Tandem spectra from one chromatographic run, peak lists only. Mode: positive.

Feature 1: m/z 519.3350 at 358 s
mz_array: [291.1057, 347.1772, 348.1840, 366.8575, 403.2431, 404.2459, 456.8988, 459.3032, 460.3062, 481.2937, 482.2706, 516.2841, 517.3392, 517.3805]
intensity_array: [264, 1000, 486, 138, 480, 197, 107, 781, 315, 149, 81, 107, 163, 90]

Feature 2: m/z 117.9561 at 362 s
mz_array: [74.9308, 75.9465, 76.9266, 78.9228, 92.9409, 94.9407, 102.9419, 104.9389, 115.9636, 117.9562]
intensity_array: [74, 43, 344, 48, 45, 299, 64, 86, 55, 1000]

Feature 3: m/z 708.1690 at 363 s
mz_array: [223.0648, 285.0068, 355.0664, 356.0573, 357.0682, 358.0660, 371.1024, 373.0865, 374.1046, 375.1042, 431.0796, 432.0822, 447.1096, 708.1691]
intensity_array: [60, 50, 81, 55, 168, 135, 62, 77, 115, 62, 65, 67, 106, 1000]

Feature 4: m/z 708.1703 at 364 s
mz_array: [299.0592, 301.0612, 356.0732, 357.0688, 358.0750, 361.0327, 371.1087, 372.1077, 373.1019, 430.0904, 431.0826, 447.1135, 448.1279, 708.1713]
intensity_array: [62, 157, 110, 100, 79, 80, 58, 86, 171, 73, 68, 71, 59, 1000]

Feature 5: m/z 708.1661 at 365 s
mz_array: [119.0569, 180.8572, 223.0620, 226.0399, 299.0579, 357.0628, 358.0667, 360.0248, 372.1072, 373.0803, 430.0863, 447.1180, 626.0229, 708.1699]
intensity_array: [78, 90, 134, 90, 90, 182, 98, 129, 87, 92, 112, 84, 84, 1000]

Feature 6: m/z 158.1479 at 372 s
mz_array: [92.9431, 102.0843, 114.9738, 115.9607, 116.9586, 116.9781, 117.9570, 132.9874, 133.9702, 135.9638, 141.0074, 148.9590, 148.9807]
intensity_array: [198, 259, 181, 1000, 172, 259, 914, 250, 543, 302, 164, 224, 198]

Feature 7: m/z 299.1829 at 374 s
mz_array: [137.0183, 153.1614, 177.1206, 189.8903, 232.8952, 239.1459, 240.0262, 263.2348, 263.2697, 283.1642, 297.2410, 299.1830]
intensity_array: [46, 48, 80, 57, 54, 65, 48, 39, 50, 46, 41, 1000]

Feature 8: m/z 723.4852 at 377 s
mz_array: [181.0444, 266.9387, 439.2069, 495.2674, 551.3264, 552.3396, 607.3881, 608.3869, 610.4092, 663.4539, 664.4598, 665.4556, 666.4566, 685.4424]
intensity_array: [65, 78, 63, 132, 215, 253, 309, 117, 72, 1000, 635, 258, 72, 99]

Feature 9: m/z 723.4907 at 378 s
mz_array: [383.1511, 439.1930, 495.2629, 496.2758, 551.3254, 552.3288, 553.3462, 607.3852, 608.3907, 663.4567, 664.4578, 665.4631, 685.4333, 686.4365]
intensity_array: [86, 136, 250, 59, 310, 94, 68, 331, 298, 1000, 657, 201, 324, 190]

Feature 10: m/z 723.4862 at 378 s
mz_array: [327.0786, 383.1430, 439.2051, 495.2665, 551.3278, 552.3314, 553.3519, 607.3908, 608.3870, 663.4557, 664.4567, 665.4631, 685.4335, 686.4348]
intensity_array: [62, 69, 44, 227, 265, 79, 33, 413, 132, 1000, 468, 83, 226, 99]

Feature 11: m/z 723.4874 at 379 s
mz_array: [383.1425, 439.1992, 440.2110, 495.2648, 496.2665, 551.3328, 552.3314, 607.3925, 608.3952, 663.4543, 664.4578, 665.4603, 685.4352, 686.4415]
intensity_array: [41, 77, 25, 128, 58, 183, 85, 283, 136, 1000, 533, 122, 204, 68]

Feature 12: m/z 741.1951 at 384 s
mz_array: [225.0443, 239.0920, 281.0502, 299.0617, 300.0618, 355.0746, 359.0244, 360.0300, 415.0338, 429.0902, 431.0911, 503.1064, 504.1079, 505.1125]
intensity_array: [137, 193, 194, 1000, 366, 327, 165, 143, 229, 556, 116, 499, 325, 187]

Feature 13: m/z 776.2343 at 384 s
mz_array: [223.0651, 285.0119, 297.0822, 299.0603, 355.0702, 356.0721, 357.0686, 359.0330, 371.1023, 372.1020, 373.0925, 429.0941, 445.1252, 446.1218]
intensity_array: [176, 198, 454, 677, 889, 293, 252, 210, 1000, 501, 336, 297, 505, 324]

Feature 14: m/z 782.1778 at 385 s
mz_array: [223.0650, 285.0162, 286.0143, 299.0630, 300.0649, 355.0681, 356.0696, 357.0735, 359.0211, 361.0273, 371.1017, 373.1087, 447.1009, 782.1891]
intensity_array: [142, 135, 106, 225, 183, 160, 125, 321, 104, 152, 267, 210, 138, 1000]

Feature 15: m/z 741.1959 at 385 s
mz_array: [239.0946, 281.0519, 299.0604, 300.0614, 355.0699, 356.0724, 359.0278, 415.0379, 416.0409, 429.0907, 430.0914, 503.1073, 504.1130, 505.1099]
intensity_array: [263, 182, 1000, 194, 228, 139, 347, 219, 153, 381, 213, 530, 188, 192]

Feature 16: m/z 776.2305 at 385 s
mz_array: [223.0638, 285.0098, 297.0784, 299.0609, 355.0710, 356.0739, 359.0321, 371.1005, 372.1036, 373.0956, 429.0883, 445.1194, 446.1195, 503.1128]
intensity_array: [405, 309, 316, 531, 585, 285, 290, 1000, 336, 230, 307, 425, 331, 201]

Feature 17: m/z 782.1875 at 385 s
mz_array: [223.0639, 225.0618, 285.0101, 299.0571, 300.0661, 343.0165, 355.0710, 357.0700, 371.0986, 372.1017, 373.1003, 431.0919, 447.1225, 782.1814]
intensity_array: [229, 223, 300, 165, 148, 203, 197, 558, 406, 210, 565, 200, 206, 1000]

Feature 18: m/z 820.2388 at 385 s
mz_array: [223.0607, 281.0524, 285.0086, 299.0590, 355.0734, 359.0349, 360.0181, 371.0987, 372.1048, 429.0835, 445.1204, 446.1233, 447.1259, 503.1055]
intensity_array: [757, 211, 252, 604, 888, 323, 243, 1000, 355, 367, 530, 403, 224, 406]

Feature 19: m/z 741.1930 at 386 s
mz_array: [239.0933, 299.0616, 300.0658, 301.0636, 344.9764, 355.0760, 359.0238, 415.0388, 429.0887, 430.0943, 445.1196, 503.1068, 504.1101, 505.1070]
intensity_array: [184, 1000, 332, 240, 124, 211, 323, 176, 457, 176, 109, 543, 390, 187]

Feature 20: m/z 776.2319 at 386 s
mz_array: [223.0625, 285.0138, 297.0836, 299.0621, 300.0644, 355.0690, 359.0241, 371.1024, 372.1006, 373.0999, 429.0952, 445.1198, 447.1274, 503.1043]
intensity_array: [263, 240, 301, 436, 213, 975, 291, 1000, 354, 279, 314, 420, 205, 210]

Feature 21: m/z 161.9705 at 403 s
mz_array: [105.0291, 114.9483, 117.9494, 118.9613, 132.9679, 136.9760, 137.9643, 139.9712, 143.9686, 161.9700]
intensity_array: [381, 1000, 492, 651, 397, 682, 333, 270, 286, 349]

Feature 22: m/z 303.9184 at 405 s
mz_array: [191.8901, 234.8984, 250.8916, 252.9061, 253.9015, 254.8996, 255.8953, 262.8848, 270.9216, 280.8577, 280.8990, 281.9003, 282.8974, 298.9134]
intensity_array: [151, 322, 198, 365, 171, 163, 171, 250, 151, 190, 1000, 329, 187, 182]

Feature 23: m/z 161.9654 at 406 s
mz_array: [105.0303, 114.9546, 117.9562, 118.9551, 119.9534, 132.9619, 133.9634, 136.9690, 142.9522, 143.9516, 161.9645]
intensity_array: [227, 363, 1000, 182, 145, 273, 191, 264, 209, 454, 363]

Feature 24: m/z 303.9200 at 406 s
mz_array: [209.9009, 230.8891, 234.8970, 236.9118, 237.8934, 250.8753, 254.9023, 262.8914, 264.8863, 280.8997, 281.9003, 282.9011, 298.9109, 300.9052]
intensity_array: [120, 139, 385, 154, 99, 154, 123, 298, 265, 1000, 199, 175, 244, 105]

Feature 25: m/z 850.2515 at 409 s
mz_array: [223.0583, 267.0022, 297.0786, 299.0608, 355.0688, 356.0721, 357.0744, 371.0999, 372.1013, 373.1061, 429.0930, 431.0863, 445.1193, 446.1220]
intensity_array: [180, 131, 142, 229, 968, 306, 194, 1000, 374, 328, 264, 158, 618, 191]

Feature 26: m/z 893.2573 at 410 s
mz_array: [223.0616, 225.0454, 281.0499, 299.0603, 355.0693, 356.0671, 357.0665, 371.1001, 372.1033, 373.0934, 429.0880, 445.1196, 446.1248, 503.1108]
intensity_array: [300, 242, 235, 610, 1000, 360, 280, 954, 317, 312, 321, 360, 408, 380]

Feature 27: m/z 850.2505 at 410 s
mz_array: [223.0641, 285.0065, 299.0541, 300.0639, 355.0691, 356.0718, 371.1016, 372.1028, 373.0886, 429.0885, 445.1158, 446.1245, 513.8299, 850.2488]
intensity_array: [154, 211, 367, 199, 940, 352, 1000, 497, 208, 253, 449, 196, 151, 217]

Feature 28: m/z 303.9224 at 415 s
mz_array: [173.8864, 191.8894, 209.8757, 234.8912, 236.9007, 244.8870, 250.8839, 252.9029, 254.9059, 262.8907, 280.9014, 281.8954, 298.9044, 300.9152]
intensity_array: [124, 121, 138, 497, 141, 112, 126, 556, 229, 288, 1000, 118, 321, 106]

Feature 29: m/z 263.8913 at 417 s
mz_array: [130.0444, 176.0479, 195.8870, 199.9607, 204.0869, 221.8755, 227.8933, 233.8966, 234.8817, 235.1446, 236.8909, 257.8925, 262.1076, 262.1357]
intensity_array: [76, 76, 92, 117, 79, 86, 95, 86, 83, 95, 238, 79, 248, 1000]

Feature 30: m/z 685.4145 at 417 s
mz_array: [180.0754, 300.8814, 337.1002, 457.2047, 513.2537, 569.3298, 570.3308, 625.3797, 626.3807, 626.4266, 627.3788, 647.3300, 647.3592, 649.1157]
intensity_array: [88, 85, 73, 109, 121, 311, 159, 1000, 521, 147, 90, 76, 85, 83]

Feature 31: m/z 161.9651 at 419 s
mz_array: [84.9388, 101.9410, 105.0302, 114.9527, 115.9601, 118.9576, 132.0598, 132.9652, 142.9516, 161.9644]
intensity_array: [243, 357, 414, 457, 271, 686, 429, 457, 614, 1000]

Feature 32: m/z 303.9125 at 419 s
mz_array: [191.8871, 220.8627, 234.8953, 244.8917, 250.8966, 252.9082, 254.9054, 261.8963, 262.8938, 278.9078, 280.9020, 281.9010, 282.9002, 298.9113]
intensity_array: [194, 166, 185, 237, 218, 943, 251, 261, 379, 208, 1000, 431, 427, 559]

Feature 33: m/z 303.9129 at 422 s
mz_array: [194.8977, 234.8946, 250.8875, 252.9059, 260.9032, 262.8849, 263.9178, 268.9063, 270.9242, 279.9076, 280.9002, 281.9005, 282.8968, 298.9115]
intensity_array: [125, 182, 135, 252, 101, 192, 101, 125, 132, 138, 1000, 164, 221, 340]

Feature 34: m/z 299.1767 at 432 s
mz_array: [99.0398, 133.0869, 134.0868, 151.0880, 167.0100, 173.8724, 230.8511, 264.1966, 267.8984, 278.9077, 281.2359, 283.1788, 284.1784, 292.8779]
intensity_array: [403, 1000, 355, 387, 290, 339, 339, 306, 371, 355, 436, 678, 629, 290]

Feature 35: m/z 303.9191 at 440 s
mz_array: [193.8841, 205.1981, 209.8985, 220.8961, 234.8920, 236.8866, 250.8901, 252.9039, 261.9047, 262.8926, 270.9148, 280.9019, 281.8963, 282.8975]
intensity_array: [467, 190, 401, 197, 606, 343, 219, 635, 212, 350, 401, 1000, 270, 621]

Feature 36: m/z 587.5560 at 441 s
mz_array: [141.1636, 172.0832, 248.9180, 268.0495, 282.8925, 285.1106, 404.2143, 409.0058, 529.2299, 541.0054, 558.0060, 564.0163, 585.4452, 586.0476]
intensity_array: [582, 691, 509, 382, 345, 364, 455, 364, 418, 382, 600, 382, 800, 1000]

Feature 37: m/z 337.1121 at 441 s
mz_array: [83.0813, 97.0948, 119.0525, 142.0853, 195.0106, 250.0127, 273.8716, 276.8769, 278.9062, 294.1309, 303.3047, 315.0278, 322.3260, 335.1815]
intensity_array: [850, 500, 775, 675, 675, 875, 400, 400, 575, 450, 525, 500, 525, 1000]

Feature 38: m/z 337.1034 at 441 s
mz_array: [235.1100, 278.1278, 333.9740, 337.1047]
intensity_array: [23, 31, 36, 1000]

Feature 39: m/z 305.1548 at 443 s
mz_array: [193.8881, 221.8547, 236.8893, 244.1215, 250.8869, 252.9079, 254.9076, 264.8840, 280.8997, 282.9006, 298.9124, 300.9151, 303.1372, 305.1572]
intensity_array: [57, 31, 45, 33, 31, 60, 44, 34, 52, 115, 126, 46, 34, 1000]

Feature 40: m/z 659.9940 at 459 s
mz_array: [434.7910, 445.7492, 492.4465, 495.2447, 505.3080, 515.2136, 532.7646, 564.4074, 569.4337, 569.7362, 571.2601, 574.6837, 640.6328, 656.3476]
intensity_array: [636, 886, 864, 1000, 886, 750, 636, 727, 841, 659, 796, 978, 864, 818]

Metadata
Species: Homo sapiens
Instrument: maXis
Clinical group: healthy
Material: urine
Project: DrugMetabolism
Tags: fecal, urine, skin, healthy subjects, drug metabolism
